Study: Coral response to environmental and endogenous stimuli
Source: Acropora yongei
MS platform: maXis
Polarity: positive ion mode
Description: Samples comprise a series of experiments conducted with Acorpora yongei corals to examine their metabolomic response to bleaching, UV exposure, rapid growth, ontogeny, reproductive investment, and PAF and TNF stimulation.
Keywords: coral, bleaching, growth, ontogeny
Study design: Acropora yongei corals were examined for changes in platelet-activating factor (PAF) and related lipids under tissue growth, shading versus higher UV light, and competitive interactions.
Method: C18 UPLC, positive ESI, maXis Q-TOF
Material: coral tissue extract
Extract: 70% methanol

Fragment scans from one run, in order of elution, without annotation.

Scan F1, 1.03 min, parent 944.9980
66.9843  14
322.2298  20
621.5203  27
766.7310  17
784.7006  20
817.7432  24
819.8275  18
830.8447  16
842.7268  16
847.9750  34
890.6237  25
924.1755  25
928.1788  14
928.3183  17
931.5722  17
937.5029  24
942.6713  33
944.9881  100

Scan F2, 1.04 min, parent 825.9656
577.1912  6
605.7255  10
651.0866  5
656.7049  14
669.8153  7
691.0364  8
717.6442  9
747.0211  8
818.7793  12
821.9942  11
823.0273  8
825.9766  100

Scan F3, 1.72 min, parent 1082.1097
107.9660  16
116.0462  10
142.0671  9
143.0709  11
144.0810  82
144.1072  12
144.8991  16
145.0809  19
155.0708  10
157.0809  12
157.1121  12
161.1069  100
162.1103  24
789.7645  7
807.1916  5
809.9929  7
882.0069  10
943.9725  9

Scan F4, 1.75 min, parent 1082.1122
115.0494  5
117.0668  4
143.0794  4
144.0798  100
145.0833  11
146.0874  4
157.0838  10
159.0815  4
161.1068  90
161.1515  4
162.1100  23
163.1050  5
193.9954  5
656.9648  5
943.9947  5
949.9316  3
969.7354  3
972.6379  4

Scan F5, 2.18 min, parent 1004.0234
490.8748  15
646.9041  8
943.9951  100
945.0001  23
945.9984  7
946.9596  8

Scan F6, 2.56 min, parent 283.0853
121.1018  14
136.0605  100
136.9338  16
137.0638  22
139.0776  13
140.0910  16
142.9771  13
151.1115  13
165.0043  15
167.0043  14
171.9109  14
207.0559  15
215.8851  13
230.9186  19
243.2274  14
262.8738  17
277.9525  13
280.9400  13

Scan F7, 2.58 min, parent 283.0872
107.0519  15
119.0367  10
128.9810  11
132.0023  13
136.0620  100
137.0437  14
137.0600  11
148.9930  12
155.9544  12
170.9597  11
179.0655  10
183.9128  12
202.0606  10
229.9916  10
248.0996  13
268.0292  10
268.2215  10
280.9366  10

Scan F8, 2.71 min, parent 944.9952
137.0549  24
761.3400  29
761.8672  18
872.7364  18
878.2893  27
926.3304  17
928.5971  17
941.5044  22
942.9949  11
944.9978  100

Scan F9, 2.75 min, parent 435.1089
112.0480  16
120.0812  10
129.1031  12
136.0615  100
143.0247  10
144.0667  11
186.0892  9
277.1005  10
289.1821  9
299.9684  11
305.8983  10
315.3790  12
327.0490  12
370.9231  10
373.8803  9
403.9176  11
404.2057  11
406.2288  11

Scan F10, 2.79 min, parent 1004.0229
226.0432  15
329.9454  9
334.7125  6
348.0670  15
802.1170  24
803.0923  10
870.5624  6
896.7692  13
905.8148  11
909.8804  7
922.0106  11
943.1233  10
943.9789  100
945.0056  15
945.9900  12
946.4510  5
947.9455  11
962.1277  6

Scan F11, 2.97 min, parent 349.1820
98.0594  14
131.9886  13
147.1140  14
198.1253  12
204.8512  13
218.8693  12
228.1427  14
229.0936  13
243.1096  14
250.9038  13
257.8997  16
268.9196  15
285.1992  16
311.2471  13
326.0710  12
338.3599  15
347.0656  12
349.1824  100

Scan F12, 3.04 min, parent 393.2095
120.0770  10
124.9916  12
139.0942  10
149.0296  11
156.0739  9
185.0618  10
209.0511  9
225.1706  9
238.8649  12
248.9712  12
252.9821  9
254.9328  9
266.0847  9
277.0941  11
292.9064  9
312.9120  10
342.2110  10
393.2087  100

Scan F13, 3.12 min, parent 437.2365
129.1035  9
137.0713  8
144.0668  9
153.0209  10
210.0306  10
216.0988  8
225.0750  9
229.1117  9
237.9676  9
240.9054  10
254.1644  9
273.1462  8
295.7097  8
307.1389  8
328.3895  9
348.3831  8
389.2115  8
437.2343  100

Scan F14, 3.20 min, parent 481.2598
109.1022  15
130.0999  17
143.1223  17
211.0671  14
235.1025  14
297.1554  17
301.1827  23
304.7611  22
339.9686  14
342.1260  14
353.1535  16
357.7197  18
379.7172  17
416.7163  17
420.9807  14
428.2514  14
451.2529  17
481.2599  100

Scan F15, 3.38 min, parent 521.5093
102.0566  26
129.1047  19
214.1199  23
300.0721  20
337.6978  28
395.4839  23
408.3699  22
422.1049  24
424.9678  26
443.0600  26
445.2284  20
451.4851  100
462.9799  22
480.4893  22
483.2457  22
498.4978  41
502.0758  27
507.5020  36

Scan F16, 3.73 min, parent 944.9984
200.1333  48
251.2381  38
387.1842  37
595.3235  52
672.7858  46
677.3204  50
742.8989  42
746.0157  48
756.3080  42
765.7179  38
770.7596  45
815.2643  48
816.6173  67
819.6627  47
851.7350  44
941.9893  58
942.8613  47
945.0007  100

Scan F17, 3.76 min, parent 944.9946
107.9662  56
229.1118  45
423.2669  47
444.2085  53
452.8614  43
650.3918  48
673.2352  35
732.9520  36
733.7010  32
740.7094  27
801.2164  32
809.9830  50
812.2842  23
821.7269  33
843.3459  32
863.0461  41
909.4433  59
944.9868  100

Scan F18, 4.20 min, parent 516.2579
128.0381  23
130.0524  20
133.0954  20
194.1177  18
202.0630  19
215.1377  19
224.0373  19
287.1385  23
332.3868  18
339.1770  19
359.0539  19
359.2500  18
371.1267  18
373.1562  23
392.0672  20
395.4358  23
457.3362  19
516.2531  100

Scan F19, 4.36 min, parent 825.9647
168.0682  19
211.1048  19
234.1272  23
235.1668  20
261.1056  17
408.2048  25
410.1089  13
473.1839  26
536.2890  16
541.5697  21
559.8531  17
592.7527  13
593.2858  11
598.2896  24
709.0232  26
745.7546  13
805.9323  13
825.9702  100

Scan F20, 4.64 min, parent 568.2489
137.0612  14
209.0080  13
231.1750  26
232.1752  12
249.1847  48
250.1982  13
277.1783  100
278.1835  39
295.1932  12
348.8475  12
351.2138  26
366.2278  12
375.2826  13
378.1487  13
383.2456  17
384.2473  18
384.3426  13
407.1963  13

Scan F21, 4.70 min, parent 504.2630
107.0869  10
125.0961  8
215.9378  10
233.0716  8
242.0804  7
260.0870  7
291.1516  7
309.0529  7
337.1783  11
340.8573  9
359.0723  9
387.0388  11
389.1836  9
410.8747  11
425.0616  8
427.2184  7
446.2194  9
504.2618  100

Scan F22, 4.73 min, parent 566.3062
106.9388  10
107.9641  12
133.0678  10
136.0620  11
184.0736  100
185.0764  24
186.0784  11
249.1831  25
263.1258  11
339.3162  12
351.2177  23
364.2159  12
407.1401  11
415.9209  11
416.3797  15
421.9372  12
423.4920  14
431.1728  11

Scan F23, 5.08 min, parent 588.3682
184.0726  100
185.0779  31
223.1592  14
233.1871  16
277.1602  16
289.2027  15
343.8178  14
350.0973  15
378.9112  14
385.1855  14
405.3019  14
406.3019  16
408.3936  15
415.4499  15
445.9042  18
457.3485  14
483.3022  17
511.2764  15

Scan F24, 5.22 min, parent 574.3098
123.0412  16
184.0717  100
204.0429  13
233.0716  11
238.1301  14
298.0481  12
310.9345  11
337.0724  12
339.2096  11
395.7876  14
403.9456  14
426.3099  20
449.3864  11
469.3731  12
481.9906  14
503.3068  12
511.8165  12
560.3430  14

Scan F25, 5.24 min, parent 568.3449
120.0812  17
123.0456  12
132.1007  12
138.0445  13
158.9560  12
178.1134  12
223.0581  15
288.0696  12
311.1802  13
365.3025  18
403.2618  13
427.9838  14
439.4892  13
442.2437  100
443.2441  28
444.2443  22
445.7528  12
454.4843  15

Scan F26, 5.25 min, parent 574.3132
104.1048  17
123.0367  17
184.0712  100
206.9270  14
239.9362  17
251.0802  14
312.1288  18
345.7281  16
357.1403  15
374.9854  17
376.3972  15
395.8707  15
412.1908  19
429.3766  15
448.2113  17
457.4803  20
489.2882  16
519.5806  23

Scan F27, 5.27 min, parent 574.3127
104.1041  18
113.0622  18
137.0968  19
184.0719  100
253.0772  16
261.0797  13
280.1567  19
280.9267  18
311.1803  15
339.0776  15
352.8396  17
359.1779  14
365.2037  18
431.2013  16
436.1165  15
437.4849  13
448.2153  14
545.8107  16

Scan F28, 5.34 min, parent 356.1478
123.0789  42
130.9991  35
147.0326  61
156.0356  100
158.9977  50
194.1022  43
200.0433  42
210.0451  30
219.0174  29
228.0547  71
237.0644  48
261.0278  34
275.1234  85
276.1228  37
293.0513  30
311.0661  34
312.0748  29
356.1490  33

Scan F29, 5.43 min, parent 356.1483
112.9918  24
131.0016  35
147.0269  30
156.0349  100
173.0131  32
191.0421  26
194.0945  53
203.0206  31
217.0348  24
219.0523  32
228.0564  81
235.0501  24
237.0602  30
275.1231  84
276.1297  76
293.0558  53
311.0649  51
313.1462  22

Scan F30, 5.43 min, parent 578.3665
104.1053  100
104.1258  20
132.1039  55
133.1115  15
153.0899  15
159.1144  14
184.0734  30
227.1310  17
234.1336  18
375.2443  15
409.2674  17
416.0592  16
504.1875  19
560.3482  48
560.3598  20
561.3630  24
576.3586  36
578.3674  55

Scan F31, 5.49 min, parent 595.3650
104.1078  13
120.0879  11
225.1497  12
265.1862  10
346.1801  20
363.1948  10
374.8701  10
381.2004  12
389.2271  11
389.4549  10
422.3378  13
430.5282  10
435.9089  11
468.2600  100
469.2611  39
470.2625  17
509.2654  11
511.1372  10

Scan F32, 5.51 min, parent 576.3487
104.1073  39
104.1277  18
184.0703  33
214.0005  17
234.1243  19
258.0947  16
283.1261  19
317.1772  16
352.9371  18
374.4041  20
382.3515  18
406.7025  16
406.9113  19
408.3698  18
487.1253  17
533.3528  17
547.2674  18
576.3484  100

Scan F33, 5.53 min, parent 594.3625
104.1090  30
105.1089  11
107.9703  11
150.1346  10
171.0692  12
176.0849  11
234.1395  12
235.1333  10
288.9218  10
295.1454  11
306.1523  39
323.1596  13
350.2652  10
355.3639  10
370.2759  10
468.2568  100
469.2715  19
510.3098  10

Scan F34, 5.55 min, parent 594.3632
104.1061  19
153.0430  12
176.0849  14
237.1088  12
262.0551  12
332.2689  14
346.1813  12
361.9784  11
406.3113  16
419.3004  14
423.1644  11
431.4620  11
452.0908  12
468.2586  100
469.2632  97
470.2572  16
504.2776  15
591.3921  11

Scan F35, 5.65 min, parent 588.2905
95.0867  23
104.1053  24
123.0800  21
168.0037  22
172.0963  21
174.1360  23
175.1120  47
184.0732  100
191.1399  51
217.1570  31
313.2445  33
329.2490  34
349.9671  23
387.2767  22
403.2826  57
437.1892  27
438.2005  30
586.3500  22

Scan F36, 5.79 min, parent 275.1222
98.9747  31
104.0078  15
112.9881  23
131.0032  100
133.0998  17
140.9899  15
147.0312  40
149.0117  32
152.9866  15
156.0340  40
161.0101  23
176.0320  20
184.0694  18
188.9664  22
189.9641  16
191.0230  20
194.9353  23
233.0291  17

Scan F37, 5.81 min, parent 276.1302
98.9732  18
101.0068  16
105.0191  16
107.0911  16
109.0248  20
124.9960  16
131.0020  100
142.9987  30
147.0280  27
149.0110  37
152.9397  23
156.0363  61
157.0362  25
164.9840  17
166.0839  22
191.0224  16
229.9952  23
233.0342  19

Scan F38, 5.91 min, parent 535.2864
104.1068  100
105.1108  30
132.1025  83
193.9928  38
201.1001  27
213.1076  36
282.1222  28
309.0076  29
315.9731  27
332.9237  26
348.8214  31
362.1336  31
405.2828  30
407.3206  30
438.0430  31
486.3040  25
533.2642  27
535.2832  89

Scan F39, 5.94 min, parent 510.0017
104.1073  67
181.1569  81
209.0769  72
209.1143  81
211.2089  83
322.9340  81
347.2990  67
374.3961  67
382.3979  79
385.2246  68
387.4190  78
394.3123  90
405.9120  74
462.8681  72
467.8038  100
479.8565  80
492.2776  70
508.2794  79

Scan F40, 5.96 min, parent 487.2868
173.0217  12
198.0563  12
203.0533  10
214.0441  9
234.0023  12
239.1496  12
253.1247  10
298.1891  11
332.8402  9
335.1060  9
348.8659  10
348.9217  9
351.2452  10
354.0070  13
374.1575  11
377.8235  10
471.2075  9
487.2868  100

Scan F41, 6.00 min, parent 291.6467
107.0870  17
121.0209  37
126.0037  18
130.0221  18
131.0028  18
158.0366  21
166.0622  25
181.0251  26
181.0552  18
184.0738  100
211.0596  20
212.8985  20
214.9185  18
228.9748  18
235.1241  18
240.0393  25
240.0955  55
245.9697  21

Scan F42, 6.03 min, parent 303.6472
91.0543  23
104.1077  30
124.9989  60
136.9315  27
159.1193  23
162.9460  23
166.0612  38
180.9598  24
181.0264  45
184.0738  65
192.0767  30
198.9728  27
202.0438  21
212.2374  94
219.0793  20
240.1003  100
271.9009  20
296.0614  24

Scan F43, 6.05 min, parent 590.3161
116.0442  14
119.0867  13
146.9793  22
163.1152  13
165.0861  13
167.1484  15
184.0478  12
184.0731  100
203.1314  14
284.8832  12
289.2112  14
349.2637  12
351.3160  13
353.9245  12
386.2721  12
405.2946  64
549.3920  13
572.2914  13

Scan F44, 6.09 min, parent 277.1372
91.0562  32
99.9858  36
121.1030  26
123.1268  22
125.0583  24
131.0015  75
147.0283  27
149.0099  45
156.0374  100
158.9961  24
166.0865  27
170.9976  35
191.0269  33
194.9318  32
221.0860  27
230.9516  29
231.0163  25
235.1728  23

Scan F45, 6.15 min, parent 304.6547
104.1061  55
112.9900  74
119.0844  37
124.9983  55
140.0250  25
156.9401  23
159.0463  25
161.1338  22
162.9488  50
179.0788  21
181.0277  56
184.0754  80
192.9591  42
209.0595  22
222.0367  22
238.0042  23
240.0980  100
241.1034  28

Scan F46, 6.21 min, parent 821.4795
163.0544  5
233.0990  5
283.6987  8
288.9283  5
289.1541  100
290.1563  22
292.0522  5
302.9745  5
307.1645  19
308.1684  5
309.1649  6
345.1697  8
382.8533  5
492.9400  5
555.3215  11
557.1861  4
660.7758  5
682.6756  6

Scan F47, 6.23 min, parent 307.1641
104.1085  40
109.1009  29
112.9901  78
131.0005  22
136.9338  21
139.0307  27
149.0249  21
154.9442  30
162.9453  46
184.0733  100
185.0508  25
197.0817  24
198.9723  24
210.9728  22
218.9752  21
231.0980  21
233.9597  21
302.0815  23

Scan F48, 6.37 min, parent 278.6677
112.9907  16
118.9200  25
136.9302  62
147.0246  10
151.0674  9
154.9414  47
162.9469  27
166.0874  10
172.9503  18
180.9571  21
184.0766  18
192.9582  100
197.9795  8
210.9697  57
211.9818  8
228.9805  28
246.9921  14
254.9964  10

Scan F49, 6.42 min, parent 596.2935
110.0209  14
141.0869  9
146.9824  25
174.1360  10
207.9975  100
389.3022  34
390.3026  12
411.2877  26
429.2943  9
457.1698  9
503.1908  9
509.2515  10
510.2668  10
535.2803  30
536.2825  10
593.3367  9
594.3442  9
594.3723  10

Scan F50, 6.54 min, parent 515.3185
104.1094  4
105.0333  5
145.0741  4
181.0230  4
184.0749  4
197.9488  4
203.0542  4
207.0646  5
221.0653  4
259.0803  4
275.1528  4
276.0680  5
306.0272  5
379.8842  5
396.2353  4
459.3042  4
513.3035  4
515.3169  100

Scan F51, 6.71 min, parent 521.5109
165.0119  19
184.0737  100
242.2135  19
297.1760  18
298.8869  20
341.3056  23
359.2533  19
385.1932  20
451.4929  21
451.6927  22
452.4882  22
459.2527  25
461.2765  19
480.4849  21
487.7398  19
498.4918  23
507.5212  23
507.6154  23

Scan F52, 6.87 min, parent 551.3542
104.1074  13
113.0241  12
116.0185  12
123.0412  12
133.9738  15
182.0903  13
184.0736  26
243.1190  21
293.1656  11
305.1679  12
335.1498  17
367.0394  15
377.2744  14
391.3383  14
443.3698  13
446.2953  16
549.3316  13
551.3558  100

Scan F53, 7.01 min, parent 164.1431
103.0521  18
106.0043  21
107.0745  14
120.0812  40
121.0837  21
125.9567  18
133.0883  10
134.0940  76
135.1024  100
136.1095  17
146.0778  16
149.1191  34
150.1272  14
154.9841  13
164.1400  15

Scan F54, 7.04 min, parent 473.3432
119.0845  9
135.0007  9
135.1187  7
140.9568  11
198.9047  8
220.9261  9
276.1142  7
295.0836  9
305.1678  10
321.8655  9
353.8945  9
363.1832  9
363.2553  10
403.2060  8
408.2327  8
413.2502  12
471.1641  8
473.3431  100

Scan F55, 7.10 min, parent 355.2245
101.0557  69
108.0818  62
109.0668  78
122.0959  63
134.0999  70
134.9290  69
136.1059  58
140.9190  69
141.0891  56
146.0970  83
147.1139  100
156.9526  62
173.1278  63
175.1327  64
205.1074  58
223.0224  58
246.9692  64
255.1296  65

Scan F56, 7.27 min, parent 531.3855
128.9877  9
142.9413  11
153.0010  8
188.9107  11
189.1612  12
195.0418  11
277.1865  10
281.2134  11
316.1214  10
324.8965  10
345.2582  10
355.9076  14
361.8946  13
399.2592  10
476.3184  13
499.3585  9
517.3871  10
531.3821  100

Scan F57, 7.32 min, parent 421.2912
149.0223  17
157.0149  20
164.1133  18
185.1753  18
204.1140  15
210.0852  14
211.0729  20
318.8556  14
332.1899  18
351.1966  22
361.2704  18
385.2870  15
385.3573  15
388.2968  17
403.2819  100
403.3338  15
404.2827  31
405.2958  16

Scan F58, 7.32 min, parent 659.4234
107.9702  13
155.0312  11
158.9636  11
184.0775  15
328.7896  12
329.2136  30
331.1502  13
333.1959  10
345.1142  11
353.2075  100
354.2124  64
368.9212  13
403.2778  11
414.3391  12
445.1396  11
464.3763  13
505.5102  12
521.6830  11

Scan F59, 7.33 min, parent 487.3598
122.1069  18
123.0412  18
178.9990  17
183.0367  19
184.0343  13
248.9184  20
262.9241  14
331.3024  13
353.2097  16
367.1933  20
368.2487  14
393.2537  13
399.8402  13
437.1643  14
445.3664  13
449.3568  14
471.3209  32
487.3587  100

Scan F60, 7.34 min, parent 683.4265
104.1093  15
279.1449  9
299.1657  11
325.9234  10
347.8947  10
350.2015  8
353.1012  9
353.1536  12
353.2087  100
354.2130  54
374.9314  13
387.2661  13
488.7997  12
512.1946  9
516.8849  13
520.8243  9
561.7944  9
641.0052  8

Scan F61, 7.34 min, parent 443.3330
111.1132  13
165.0886  11
181.0845  13
186.9289  14
209.0941  13
220.9438  13
231.1705  11
233.0139  14
261.1407  14
297.3510  13
311.2961  12
341.0814  17
353.1872  13
353.2209  14
357.0650  13
382.0437  12
405.2465  12
443.3353  100

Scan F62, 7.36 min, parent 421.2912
119.1171  16
146.9812  22
147.0391  14
155.0858  15
183.0852  18
191.1812  18
203.0690  15
207.9016  16
224.1026  19
242.9172  19
259.9169  28
299.0694  17
331.2879  15
332.1941  22
360.2952  16
366.0180  16
403.2872  100
404.2843  51

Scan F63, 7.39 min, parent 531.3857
197.0230  19
263.1546  17
264.8879  15
301.1724  13
305.0600  17
308.6856  21
309.1614  13
311.2258  13
343.1759  13
356.8884  15
417.2654  13
421.1849  17
459.2059  14
469.3687  15
473.3178  13
475.3462  16
494.8506  15
531.3859  100

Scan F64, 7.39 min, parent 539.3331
121.0974  14
142.0505  22
145.0189  15
153.1242  20
155.0089  15
200.9532  14
246.1349  16
303.0888  20
312.0339  14
352.1781  17
367.3193  100
368.3156  51
395.4879  43
397.1388  15
404.7914  21
422.8079  18
424.4637  24
448.3112  15

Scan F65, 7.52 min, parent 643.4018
113.0389  9
124.0809  9
226.9628  11
267.1438  13
279.0751  10
310.1385  11
319.1862  9
337.6975  9
341.1792  100
342.1764  22
359.1866  10
360.1970  13
379.2909  8
450.9064  11
460.8066  12
548.7811  9
557.2988  10
583.3466  9

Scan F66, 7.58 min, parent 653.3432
167.9340  37
207.2077  38
208.1082  41
221.1184  39
245.1274  37
268.1107  49
330.9185  53
331.2045  40
369.2155  46
376.8877  40
421.2175  38
531.3227  55
539.1451  45
555.0974  40
559.3112  37
576.3403  37
593.3221  100
620.9149  41

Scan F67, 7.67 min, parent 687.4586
184.0748  12
277.9194  8
288.9284  9
303.1721  8
329.2337  6
333.2796  8
334.2722  6
335.0513  10
355.2233  100
356.2305  24
357.2258  9
378.3265  10
379.2444  7
383.8704  7
403.2700  7
458.8692  8
554.1556  7
685.3615  6

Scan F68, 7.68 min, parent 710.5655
158.9675  12
184.0694  13
209.1517  12
301.9017  14
330.9331  15
352.9294  12
355.2244  100
356.2279  47
378.3353  42
379.2436  69
379.3470  19
380.2535  25
380.3398  15
393.2578  13
399.2119  12
544.8674  13
562.8329  12
570.8308  14

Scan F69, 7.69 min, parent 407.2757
104.1055  16
107.9682  20
123.1141  16
141.0893  16
147.0223  17
150.0249  19
179.1296  22
237.1302  14
239.1848  16
260.0807  20
281.1722  15
293.1281  18
293.2133  16
295.1518  38
296.1570  16
322.9091  15
376.1852  16
407.2791  100

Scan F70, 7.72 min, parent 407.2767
97.9884  6
135.0008  6
145.0646  6
149.0234  5
149.1389  6
150.0322  6
209.1460  5
212.0833  5
233.9415  6
277.1835  7
277.2133  6
281.1698  17
295.1536  23
296.1582  10
326.9124  7
339.2185  6
377.1932  6
407.2783  100

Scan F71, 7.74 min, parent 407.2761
109.1001  15
119.0193  14
119.0845  12
136.1129  13
149.0221  14
167.0351  13
167.1071  13
185.0643  14
203.0179  21
206.0405  13
231.8700  11
281.1753  19
283.1324  14
289.2158  14
295.1487  38
296.1545  12
347.2989  12
407.2770  100

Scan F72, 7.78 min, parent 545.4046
107.9655  17
139.0377  14
150.9671  14
187.0813  14
198.0803  14
227.0916  19
247.1663  15
250.9414  13
276.9116  13
307.2607  14
321.9797  14
348.8211  12
362.2242  13
377.2200  15
443.9856  20
485.3123  14
519.5760  13
545.3999  100

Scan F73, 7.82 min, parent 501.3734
90.9753  14
139.0072  10
141.1270  10
200.9532  9
233.1841  11
235.1300  11
274.1665  12
278.0023  11
285.2464  15
297.0972  15
326.2901  13
331.2662  14
339.2169  16
370.1876  14
375.2823  12
435.1735  10
497.8612  9
501.3747  100

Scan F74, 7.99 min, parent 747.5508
109.0627  15
200.9532  12
255.0660  13
279.1449  14
366.1512  14
369.2232  13
369.2614  12
371.2426  13
385.2701  100
386.2759  27
388.4576  10
413.2662  11
417.3463  10
434.8828  10
457.8592  10
561.4737  11
606.2838  10
717.4787  14
